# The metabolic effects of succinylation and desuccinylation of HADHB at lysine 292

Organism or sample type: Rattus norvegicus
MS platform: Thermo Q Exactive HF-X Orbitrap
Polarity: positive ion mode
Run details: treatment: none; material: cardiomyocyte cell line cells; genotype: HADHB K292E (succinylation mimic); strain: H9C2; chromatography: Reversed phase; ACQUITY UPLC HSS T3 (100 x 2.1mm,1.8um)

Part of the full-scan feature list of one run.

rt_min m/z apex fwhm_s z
2.37 176.0740 2.8e7 5 1
2.37 119.0735 1.2e7 5 -
2.39 98.9845 4.3e7 98 -
2.39 239.1492 1.6e7 5 1
2.45 219.0803 2.3e7 5 1
2.46 175.0340 1.3e7 19 1
2.56 89.0714 1.1e7 255 -
2.56 80.0500 1.0e7 14 -
2.62 300.2019 1.0e7 5 1
2.64 305.1564 1.3e7 5 1
2.65 180.1021 1.4e7 5 1
2.67 298.0965 3.4e8 5 1
2.67 573.2786 1.3e7 5 2
2.69 136.0620 5.0e7 6 1
2.70 246.1704 1.1e7 9 1
2.72 114.0920 6.1e7 7 1
2.77 130.1592 5.6e7 5 1
2.79 621.9461 1.6e7 9 -
2.79 80.0500 1.0e7 13 -
2.80 621.3221 1.5e8 8 1
2.80 552.2858 1.3e7 10 3
2.81 621.4477 1.4e8 10 -
2.81 621.5722 1.0e8 9 -
2.81 709.9358 8.8e7 8 -
2.81 710.0777 8.3e7 9 -
2.81 709.7938 6.7e7 8 1
2.81 621.6968 6.4e7 9 -
2.81 710.2199 5.9e7 9 -
2.81 621.0665 4.5e7 8 1
2.81 710.3620 4.0e7 8 -
2.81 621.8214 3.5e7 8 -
2.81 709.6520 2.8e7 8 -
2.81 552.3970 2.0e7 9 -
2.81 710.5041 2.0e7 9 -
2.81 828.0838 1.9e7 9 -
2.81 552.5083 1.6e7 9 -
2.81 827.9183 1.5e7 8 3
2.81 828.4286 1.5e7 8 -
2.84 344.2279 1.3e7 6 1
2.86 406.1635 1.1e7 14 -
